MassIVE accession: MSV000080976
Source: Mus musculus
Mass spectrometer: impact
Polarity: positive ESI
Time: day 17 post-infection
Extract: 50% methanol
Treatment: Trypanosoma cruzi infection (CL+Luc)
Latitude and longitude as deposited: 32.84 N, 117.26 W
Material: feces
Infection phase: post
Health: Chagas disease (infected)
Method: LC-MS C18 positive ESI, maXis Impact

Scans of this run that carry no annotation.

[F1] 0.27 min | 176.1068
# Dominant (> 30 %)
70.072	113.075
# Intermediate (10–30 %)
159.081
# Minor (≤ 10 %)
84.086	98.065	101.014	113.015	114.059	116.075	130.100	131.025	143.024

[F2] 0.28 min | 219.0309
# Dominant (> 30 %)
101.014	119.024	129.009	131.024	143.023	147.018	161.035
# Intermediate (10–30 %)
83.004	103.011	111.009	113.012	121.022	130.009	137.034	149.018	149.034	155.022	159.020

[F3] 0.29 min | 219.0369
# Dominant (> 30 %)
101.014	119.024	129.008	131.024	143.023	147.018	161.033
# Intermediate (10–30 %)
111.008	113.013	120.025	131.006	137.034	148.020	149.017	149.032	159.018	173.034
# Minor (≤ 10 %)
155.023

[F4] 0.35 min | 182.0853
# Dominant (> 30 %)
91.060	95.055	119.054	123.049	131.024	136.081	149.034
# Intermediate (10–30 %)
105.050	107.054	113.013
# Minor (≤ 10 %)
77.044	118.069	123.008	137.083	147.050	154.040

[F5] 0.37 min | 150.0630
# Dominant (> 30 %)
84.051	86.999	105.008	128.025
# Intermediate (10–30 %)
61.018	68.989	82.020	85.091	96.992	100.030	106.011	110.014	110.040	118.040	123.018	133.036	146.033
# Minor (≤ 10 %)
119.023

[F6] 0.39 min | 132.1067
# Dominant (> 30 %)
86.102
# Intermediate (10–30 %)
69.076	84.086	87.106
# Minor (≤ 10 %)
70.072	84.966

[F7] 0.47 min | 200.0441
# Dominant (> 30 %)
110.980	113.014	128.991	131.024	149.034
# Intermediate (10–30 %)
123.011	132.025	133.022	147.000	150.037	151.032	154.039	156.984	159.018	165.012	174.996	177.029	189.039

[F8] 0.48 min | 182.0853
# Dominant (> 30 %)
91.060	95.055	119.054	123.049	136.080
# Intermediate (10–30 %)
105.050	107.054	113.014	131.024	149.034
# Minor (≤ 10 %)
92.063	103.059	109.071	118.070	123.009	147.048

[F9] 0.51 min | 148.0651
# Dominant (> 30 %)
84.050	84.087
# Intermediate (10–30 %)
91.063
# Minor (≤ 10 %)
61.018	85.053	85.090	86.998	102.062	119.057

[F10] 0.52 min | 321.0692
# Dominant (> 30 %)
174.994	201.029	219.039
# Intermediate (10–30 %)
132.106	137.051	155.024	156.985	161.035	173.034	183.018	193.007	203.029	221.037
# Minor (≤ 10 %)
86.102	136.081	153.046	202.028	220.041

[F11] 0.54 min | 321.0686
# Dominant (> 30 %)
201.029	219.039
# Intermediate (10–30 %)
86.103	132.107	136.080	137.049	153.047	156.986	173.034	174.997	183.019	193.006	202.031	220.040	221.041	319.101
# Minor (≤ 10 %)
110.077	155.024

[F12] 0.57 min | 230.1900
# Dominant (> 30 %)
100.081	142.092
# Intermediate (10–30 %)
70.071	84.085	98.998	105.009	112.056	114.096	117.009	124.080	125.076	131.025	143.094	184.135	187.013	196.064	205.023	230.187

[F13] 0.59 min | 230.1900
# Dominant (> 30 %)
100.081	142.091
# Intermediate (10–30 %)
70.072	84.087	99.000	105.008	110.078	112.054	114.097	117.006	130.090	131.023	143.092	184.136	205.024	230.192
# Minor (≤ 10 %)
86.103	116.076

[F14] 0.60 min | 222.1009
# Dominant (> 30 %)
162.060
# Intermediate (10–30 %)
134.065	138.061	144.050
# Minor (≤ 10 %)
84.049	84.085	96.050	97.036	106.069	107.056	116.054	126.057	130.070	132.052	153.018	164.040	189.040

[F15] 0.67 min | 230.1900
# Dominant (> 30 %)
100.081	142.091
# Intermediate (10–30 %)
70.072	84.085	114.061	114.097	230.191
# Minor (≤ 10 %)
84.050	86.101	98.982	110.075	112.056	112.116	119.024	129.108	130.093	162.059	186.078

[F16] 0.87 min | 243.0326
# Dominant (> 30 %)
162.060
# Intermediate (10–30 %)
120.087	134.065	172.011	190.022	208.033	226.042	236.028
# Minor (≤ 10 %)
106.070	110.079	116.054	127.055	144.049	163.061	199.044	218.016	219.995	238.010

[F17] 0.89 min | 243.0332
# Dominant (> 30 %)
162.059
# Intermediate (10–30 %)
116.054	134.065	144.051	163.063	190.023	208.032	226.043	236.027
# Minor (≤ 10 %)
84.086	120.086	127.053	188.037	200.007	218.019	219.995	238.005	241.156

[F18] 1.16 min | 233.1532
# Dominant (> 30 %)
74.067	86.102	132.108	142.130	198.935	216.944
# Intermediate (10–30 %)
84.086	110.078	120.088	146.063	174.988	186.936

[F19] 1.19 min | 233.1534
# Dominant (> 30 %)
74.067	86.102	198.936	216.946
# Intermediate (10–30 %)
84.086	98.979	110.075	116.988	120.084	128.058	132.020	132.106	146.064	158.934	168.928	185.087	186.938	187.090

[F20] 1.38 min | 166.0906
# Dominant (> 30 %)
84.965	103.059	120.086
# Intermediate (10–30 %)
93.075	102.976	105.050	116.054	117.061	142.989
# Minor (≤ 10 %)
91.061	104.064	119.077	121.089	124.977	128.054	129.054	133.984	146.066

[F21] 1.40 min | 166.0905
# Dominant (> 30 %)
84.966	103.060	120.086
# Intermediate (10–30 %)
91.060	102.975	117.060	128.055	142.991	146.064
# Minor (≤ 10 %)
77.044	89.043	93.076	104.065	105.050	115.973	121.091	133.982	145.056

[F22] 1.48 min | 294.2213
# Dominant (> 30 %)
120.086	204.001	206.122	222.012
# Intermediate (10–30 %)
84.087	107.053	121.088	147.049	149.065	185.990	240.021
# Minor (≤ 10 %)
103.060	130.069	130.089	152.075	207.125	223.008	277.197

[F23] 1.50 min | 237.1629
# Dominant (> 30 %)
234.955
# Intermediate (10–30 %)
107.053	120.087	198.934	201.928	203.941	208.932	216.943
# Minor (≤ 10 %)
130.089	167.922	168.930	169.940	180.932	183.914	184.972	220.138	235.154	237.163

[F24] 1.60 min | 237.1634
# Dominant (> 30 %)
107.054	234.955
# Intermediate (10–30 %)
84.086	120.086	169.939	198.935	216.940	220.135	237.163
# Minor (≤ 10 %)
103.060	121.071	136.081	149.064	183.913	185.932	186.943	201.930	203.942

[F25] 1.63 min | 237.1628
# Dominant (> 30 %)
107.053	234.955
# Intermediate (10–30 %)
72.087	120.086	183.916	198.935	216.946	220.138
# Minor (≤ 10 %)
84.087	108.060	149.064	168.928	169.935	174.988	180.923	186.941	203.943	218.939

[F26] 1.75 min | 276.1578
# Dominant (> 30 %)
234.955
# Intermediate (10–30 %)
119.055	136.081	198.935	216.945	252.965
# Minor (≤ 10 %)
84.965	86.102	91.059	110.075	116.074	132.110	235.950	236.956

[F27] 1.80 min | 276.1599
# Dominant (> 30 %)
234.956	252.966
# Intermediate (10–30 %)
136.081	198.936	216.945
# Minor (≤ 10 %)
70.072	84.088	86.103	91.060	107.055	116.075	132.107	143.122	152.958	213.926	235.955	236.956

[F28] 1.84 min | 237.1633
# Dominant (> 30 %)
107.054	234.954
# Intermediate (10–30 %)
220.137
# Minor (≤ 10 %)
72.087	108.056	121.071	149.066	185.934	198.930	201.927	203.941	216.944

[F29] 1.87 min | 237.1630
# Dominant (> 30 %)
107.054	234.954
# Intermediate (10–30 %)
220.137
# Minor (≤ 10 %)
72.086	108.057	149.065	198.936	216.945

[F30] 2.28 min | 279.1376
# Dominant (> 30 %)
136.081
# Intermediate (10–30 %)
91.060	116.076	119.054
# Minor (≤ 10 %)
70.072	100.081	107.056	118.090	120.086	123.085	137.083	235.956	236.953
